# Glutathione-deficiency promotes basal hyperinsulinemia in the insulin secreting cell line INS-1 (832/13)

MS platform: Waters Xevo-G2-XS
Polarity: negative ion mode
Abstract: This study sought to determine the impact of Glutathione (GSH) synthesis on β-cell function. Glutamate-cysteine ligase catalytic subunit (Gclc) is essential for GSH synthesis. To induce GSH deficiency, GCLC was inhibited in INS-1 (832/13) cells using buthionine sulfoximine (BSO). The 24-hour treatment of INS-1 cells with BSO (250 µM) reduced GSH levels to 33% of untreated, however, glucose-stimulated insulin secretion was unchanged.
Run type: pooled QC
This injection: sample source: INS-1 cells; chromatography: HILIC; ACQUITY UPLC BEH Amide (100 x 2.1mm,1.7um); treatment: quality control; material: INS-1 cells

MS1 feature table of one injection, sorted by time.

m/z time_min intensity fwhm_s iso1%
479.117 6.15 5.9e3 3 25
239.078 6.16 4.9e4 3 9
161.045 6.16 1.9e4 3 -
221.013 6.16 7.1e3 3 -
201.024 6.16 6.0e3 14 -
322.068 6.16 5.7e3 3 -
391.101 6.17 7.2e3 2 -
658.198 6.18 4.1e4 2 20
382.098 6.18 1.2e4 2 -
427.108 6.18 1.1e4 2 -
558.177 6.18 8.5e3 3 22
517.140 6.18 1.8e4 5 -
597.191 6.18 7.9e3 4 -
555.180 6.18 5.6e3 6 -
556.166 6.19 1.1e4 4 38
1181.473 6.19 7.2e3 3 -
615.187 6.19 6.3e3 3 28
648.219 6.19 5.9e3 4 33
214.315 6.20 6.4e4 3 -
296.051 6.20 2.2e4 3 9
418.102 6.20 2.0e4 3 -
495.158 6.20 1.1e4 3 28
508.145 6.20 7.6e3 1 19
925.164 6.20 8.5e4 3 18
688.125 6.20 8.4e4 3 13
78.957 6.20 4.2e4 3 -
1162.202 6.20 3.5e4 2 26
152.994 6.20 3.2e4 3 -
903.170 6.20 2.5e4 2 33
140.011 6.20 2.3e4 3 -
442.169 6.20 1.2e4 2 19
719.258 6.20 6.7e3 4 35
1140.212 6.20 5.8e3 2 43
621.218 6.21 7.8e3 5 -
227.115 6.21 5.9e3 3 -
451.300 6.21 1.6e4 3 -
474.128 6.22 2.4e4 5 15
299.025 6.22 3.4e4 3 6
431.585 6.22 9.8e3 3 35
484.144 6.22 8.0e3 3 20
511.214 6.23 2.6e4 2 20
484.139 6.23 8.4e3 2 19
382.098 6.23 8.2e3 3 -
427.108 6.23 8.1e3 3 20
391.100 6.23 6.7e3 3 -
274.177 6.23 3.8e4 3 14
909.379 6.23 2.3e4 3 43
507.102 6.23 2.1e4 2 14
454.185 6.23 1.4e4 3 49
154.946 6.23 1.4e4 8 -
931.360 6.23 7.6e3 3 49
172.957 6.24 2.5e4 8 11
196.993 6.24 1.0e4 8 -
150.023 6.24 6.3e3 3 -
94.980 6.24 1.1e4 19 -
150.021 6.24 6.0e3 3 -
359.151 6.25 8.8e3 3 -
322.068 6.25 6.3e3 5 -
121.031 6.25 1.4e4 3 -
117.017 6.26 4.3e4 3 -
376.102 6.26 3.2e4 3 13
473.113 6.26 7.6e3 3 -
256.057 6.26 7.1e3 2 -
436.229 6.26 6.0e3 3 -
321.056 6.26 9.2e3 3 -
201.023 6.26 6.8e3 8 -
256.060 6.26 6.7e3 2 -
495.143 6.27 1.0e4 2 -
496.158 6.27 7.6e3 3 -
318.079 6.27 7.5e3 3 -
236.076 6.28 2.6e4 3 -
116.034 6.28 2.0e4 3 -
628.333 6.29 5.7e3 3 19
567.200 6.29 5.7e4 3 -
566.194 6.29 1.5e4 3 -
470.194 6.29 6.4e3 3 -
391.124 6.30 6.7e4 2 -
390.120 6.30 3.9e4 2 -
387.118 6.30 3.2e4 2 -
519.213 6.30 5.9e3 4 -
188.055 6.30 3.6e4 2 8
520.218 6.30 1.0e4 4 14
441.164 6.30 8.2e3 3 -
507.213 6.30 6.6e3 4 -
519.218 6.30 6.0e3 3 -
415.142 6.31 8.3e4 3 -
589.235 6.31 3.5e4 3 -
414.138 6.31 1.7e4 4 -
497.210 6.31 8.9e3 3 -
588.229 6.31 7.9e3 4 -
569.213 6.31 7.2e3 3 -
499.217 6.31 8.4e4 3 -
352.146 6.31 7.7e4 3 -
399.154 6.31 6.4e4 3 3
498.212 6.31 4.2e4 3 -
411.163 6.31 3.8e4 3 -
398.148 6.31 3.3e4 3 -
571.238 6.31 1.8e4 2 13
351.141 6.31 1.7e4 3 -
508.218 6.31 1.3e4 3 12
457.154 6.31 1.1e4 3 -
458.189 6.31 1.1e4 3 -
570.232 6.31 1.1e4 2 -
238.094 6.31 9.3e3 13 -
413.375 6.31 8.3e3 2 -
397.147 6.31 8.3e3 3 -
410.158 6.31 5.8e3 3 -
217.082 6.32 9.7e4 8 8
308.118 6.32 2.2e4 4 18
127.050 6.32 1.5e4 8 -
385.133 6.32 8.9e3 4 -
314.096 6.32 6.6e3 2 -
222.098 6.32 1.4e4 4 11
506.159 6.32 1.4e4 3 -
596.192 6.32 1.2e4 3 24
386.117 6.32 1.0e4 3 -
434.140 6.32 6.3e3 3 -
555.165 6.33 1.3e4 2 24
620.243 6.33 8.3e3 2 -
348.091 6.33 7.4e3 3 32
301.070 6.33 7.2e3 4 -
293.097 6.35 1.3e4 3 15
324.094 6.35 8.5e3 3 -
642.247 6.35 7.8e3 3 -
641.246 6.35 6.3e3 2 -
435.125 6.36 1.3e4 3 27
245.076 6.36 1.1e4 3 -
466.170 6.36 6.8e3 3 -
500.199 6.36 3.1e4 3 21
176.055 6.36 1.8e4 4 -
104.034 6.36 8.4e3 5 -
318.065 6.36 7.7e3 2 -
287.094 6.37 6.8e4 2 -
380.059 6.37 5.9e4 5 13
281.106 6.37 2.6e4 2 -
168.027 6.37 4.3e4 5 -
337.061 6.37 2.1e4 3 -
359.044 6.37 1.2e4 5 15
241.083 6.37 1.2e4 3 -
304.060 6.37 9.4e3 3 -
572.079 6.37 5.5e3 2 24
146.272 6.38 8.5e4 2 -
146.846 6.38 3.9e4 2 -
151.061 6.38 3.2e4 3 -
586.174 6.38 3.2e4 3 24
148.049 6.38 2.7e4 3 17
128.296 6.38 2.5e4 2 -
146.381 6.38 1.3e4 1 -
133.050 6.38 1.0e4 3 -
259.093 6.38 8.9e3 8 -
251.097 6.38 8.1e3 3 -
331.054 6.38 6.3e3 3 -
445.369 6.39 2.9e4 2 -
231.097 6.39 2.4e4 1 -
246.097 6.39 2.0e4 3 -
596.203 6.39 1.1e4 3 40
407.167 6.39 7.9e3 3 -
401.204 6.39 6.2e3 2 -
445.542 6.39 6.0e3 2 -
291.086 6.39 5.8e3 4 -
186.076 6.39 5.7e3 3 -
290.089 6.39 3.5e4 3 -
144.065 6.39 2.6e4 2 -
308.420 6.39 1.9e4 2 -
218.067 6.39 1.1e4 2 -
200.056 6.39 8.4e3 2 -
640.162 6.39 6.1e3 3 -
156.066 6.39 5.9e3 2 -
180.085 6.40 8.3e4 2 6
563.256 6.40 7.2e4 2 23
307.432 6.40 3.9e4 2 -
263.126 6.40 3.6e4 2 -
143.081 6.40 2.1e4 3 -
349.071 6.40 1.2e4 3 -
126.054 6.40 1.1e4 3 -
427.145 6.40 6.5e3 3 23
399.108 6.40 9.1e4 2 13
545.214 6.40 6.1e4 3 20
476.148 6.40 5.6e4 3 24
637.220 6.40 4.0e4 2 25
376.101 6.40 1.6e4 6 -
498.131 6.40 1.2e4 3 22
517.176 6.40 8.3e3 2 -
187.320 6.40 5.8e3 2 -
130.049 6.41 9.7e3 2 -
405.162 6.41 9.0e3 2 -
305.098 6.41 7.0e3 5 -
623.222 6.41 5.7e3 2 -
174.040 6.41 6.7e4 3 6
391.094 6.41 2.8e4 2 16
275.086 6.41 1.2e4 3 -
424.577 6.41 7.1e3 3 38
116.034 6.42 1.4e4 2 -
232.063 6.42 2.6e4 3 16
412.145 6.43 1.9e4 3 -
248.973 6.43 8.6e3 19 -
367.106 6.43 3.2e4 2 14
366.110 6.43 7.1e3 2 -
214.070 6.44 1.3e4 8 -
267.110 6.44 1.3e4 3 -
257.077 6.45 6.9e4 3 11
784.151 6.45 2.4e4 2 27
301.065 6.45 1.5e4 2 -
471.268 6.45 1.5e4 3 19
239.068 6.45 7.6e3 3 -
293.099 6.45 2.7e4 3 -
173.055 6.45 1.0e4 2 -
462.132 6.45 9.9e3 4 22
531.241 6.47 8.1e4 2 18
132.295 6.47 3.4e4 2 -
306.078 6.47 7.5e3 5 -
315.099 6.47 6.3e3 4 -
136.042 6.47 5.5e3 3 -
114.018 6.47 3.6e4 3 -
448.112 6.47 3.5e4 7 -
309.031 6.47 1.1e4 3 -
331.013 6.47 7.8e3 5 -
377.059 6.48 9.7e3 2 -
320.988 6.48 7.0e3 3 -
539.112 6.48 2.2e4 3 20
323.108 6.49 8.1e3 3 21
252.094 6.50 1.2e4 3 -
251.088 6.50 5.7e3 2 -
243.061 6.50 8.7e4 2 10
364.119 6.50 3.1e4 2 15
136.963 6.50 2.0e4 5 -
154.011 6.50 6.1e3 7 -
335.074 6.51 1.5e4 2 11
572.080 6.51 1.4e4 3 19
343.056 6.51 7.3e3 2 -
299.067 6.51 5.5e3 3 -
664.116 6.51 2.1e4 2 22
433.121 6.51 6.3e3 2 -
675.767 6.52 2.2e4 3 69
314.964 6.53 1.2e4 3 17
449.121 6.53 9.7e3 3 25
406.117 6.53 9.5e3 3 -
422.110 6.53 5.8e3 3 21
308.992 6.54 5.8e4 2 12
275.022 6.54 4.0e4 3 9
455.096 6.54 2.9e4 3 17
435.171 6.54 1.1e4 3 -
290.981 6.54 8.0e3 2 -
274.025 6.54 7.5e3 2 -
288.036 6.54 6.3e3 4 -
214.049 6.56 3.3e4 5 -
478.202 6.56 2.4e4 3 20
376.453 6.56 2.1e4 4 -
531.117 6.56 8.7e3 4 24
358.090 6.56 6.6e3 5 -
506.212 6.56 5.6e3 3 23
302.099 6.57 1.8e4 3 -
407.166 6.59 8.7e3 3 -
502.180 6.60 6.1e3 3 27
352.996 6.61 6.9e4 3 10
356.993 6.61 2.4e4 3 10
255.235 6.61 6.3e3 4 -
374.977 6.61 5.5e3 3 -
225.098 6.62 1.9e4 3 -
248.973 6.63 9.3e3 13 -
463.174 6.63 7.3e4 2 16
321.130 6.63 1.2e4 3 15
462.177 6.64 1.4e4 3 -
141.016 6.65 9.1e3 36 -
254.990 6.65 9.6e3 3 -
920.959 6.65 6.7e3 3 103
316.114 6.66 7.4e3 3 -
406.037 6.67 1.1e4 2 20
288.087 6.67 5.7e3 2 -
78.957 6.67 1.2e4 4 -
200.056 6.68 2.9e4 4 -
218.067 6.69 5.0e4 4 9
308.417 6.69 1.3e4 3 -
146.045 6.70 8.0e4 4 5
391.136 6.70 1.8e4 2 18
532.189 6.70 2.7e4 3 20
128.034 6.70 2.5e4 5 -
233.075 6.70 1.4e4 3 12
233.078 6.71 1.3e4 2 12
306.084 6.71 5.8e3 4 -
272.086 6.72 1.1e4 3 -
879.389 6.72 1.7e4 3 92
428.214 6.72 1.5e4 3 20
1144.234 6.73 2.6e4 4 252
225.107 6.73 8.0e3 3 -
421.156 6.73 2.0e4 3 18
439.156 6.74 1.2e4 3 20
442.153 6.74 6.1e3 4 -
386.033 6.74 7.1e3 3 23
243.099 6.75 5.6e3 2 -
405.151 6.75 1.4e4 3 20
396.113 6.76 1.0e4 3 18
305.134 6.78 6.0e3 13 -
304.113 6.79 1.3e4 3 -
398.127 6.79 2.2e4 6 16
239.870 6.80 6.3e3 6 -
240.870 6.81 1.6e4 5 -
238.869 6.81 1.0e4 5 -
237.870 6.81 9.8e3 5 -
234.873 6.81 8.2e3 6 -
162.892 6.81 6.2e3 5 -
236.870 6.81 5.5e3 6 -
175.035 6.81 1.6e4 2 -
242.873 6.81 5.8e3 6 -
391.134 6.83 6.8e3 3 -
366.121 6.84 1.4e4 6 17
232.925 6.84 1.4e4 14 -
280.105 6.85 2.2e4 12 16
477.185 6.85 7.3e3 3 -
436.228 6.86 8.0e3 3 30
633.318 6.86 1.2e4 4 31
421.074 6.87 1.5e4 4 15
558.062 6.87 1.1e4 3 19
412.031 6.88 7.0e4 3 11
203.065 6.88 9.8e3 5 -
204.051 6.88 9.5e3 4 -
186.039 6.88 8.3e3 9 -
306.082 6.88 3.0e4 8 -
462.183 6.88 6.1e3 3 -
280.101 6.89 1.8e4 6 -
448.166 6.89 6.7e3 3 -
508.144 6.89 8.3e3 3 25
477.190 6.90 1.7e4 4 -
469.162 6.90 1.5e4 3 19
693.293 6.90 1.5e4 3 32
458.225 6.90 5.8e3 3 28
560.255 6.90 5.8e3 2 31
693.299 6.91 1.4e4 4 35
237.090 6.92 5.3e4 18 10
196.993 6.92 1.7e4 15 -
391.146 6.92 1.0e4 3 17
229.082 6.93 6.6e3 3 -
172.957 6.93 5.2e4 14 -
429.056 6.93 8.7e3 3 -
246.071 6.93 8.1e3 3 -
154.946 6.94 2.6e4 15 -
462.177 6.94 4.0e4 3 -
171.006 6.95 1.1e4 4 -
255.232 6.96 7.0e3 60 -
94.979 6.96 1.4e4 25 -
248.973 6.96 8.8e3 15 -
219.563 6.97 5.3e4 2 23
334.125 6.97 2.6e4 2 17
239.014 6.97 2.4e4 3 -
197.567 6.97 5.9e3 3 -
219.560 6.97 5.0e4 3 24
440.345 6.97 4.1e4 2 8
476.191 6.97 2.2e4 2 -
396.141 6.97 1.8e4 1 20
494.028 6.98 3.9e4 1 9
492.023 6.98 3.0e4 2 -
493.027 6.98 1.7e4 1 -
325.184 6.98 1.0e4 18 20
440.514 6.98 1.0e4 1 -
318.045 6.98 6.9e3 1 -
604.055 6.98 5.6e3 3 -
538.100 6.98 7.5e4 1 19
562.034 6.98 1.7e4 2 -
291.084 6.98 1.6e4 2 -
492.028 6.98 1.5e4 3 -
389.050 6.98 1.4e4 1 -
435.123 6.98 7.2e3 1 -
252.914 6.99 2.7e4 3 -
156.925 6.99 2.0e4 3 -
782.050 6.99 9.0e3 3 27
540.287 7.00 5.0e4 2 -
660.003 7.00 2.0e4 3 -
880.021 7.00 1.7e4 2 28
540.479 7.00 1.1e4 2 -
408.011 7.00 7.6e3 3 16
1081.119 7.00 6.2e3 3 37
638.022 7.00 8.9e4 2 15
760.072 7.00 4.0e4 2 21
97.958 7.00 1.0e4 3 -
79.956 7.01 4.6e4 3 -
236.882 7.01 2.8e4 2 -
216.907 7.01 2.4e4 3 -
97.612 7.01 1.3e4 2 -
661.091 7.01 5.9e4 2 25
563.124 7.02 8.5e4 2 21
168.042 7.03 6.2e3 6 -
726.024 7.04 3.9e4 3 18
494.047 7.04 3.3e4 3 11
485.109 7.04 1.5e4 2 19
563.068 7.05 5.5e4 2 -
303.033 7.05 4.3e4 3 25
806.997 7.05 3.0e4 2 19
482.955 7.05 1.5e4 2 11
1010.080 7.05 1.5e4 3 30
748.005 7.05 8.1e3 3 21
635.063 7.05 6.5e3 4 -
202.071 7.05 1.8e4 4 10
612.096 7.05 1.3e4 2 -
704.041 7.05 5.8e3 3 20
606.761 7.06 4.7e4 4 -
607.957 7.06 4.3e4 4 -
403.198 7.06 3.2e4 2 4
610.869 7.06 2.0e4 4 -
617.057 7.06 1.1e4 4 38
613.564 7.06 1.1e4 3 -
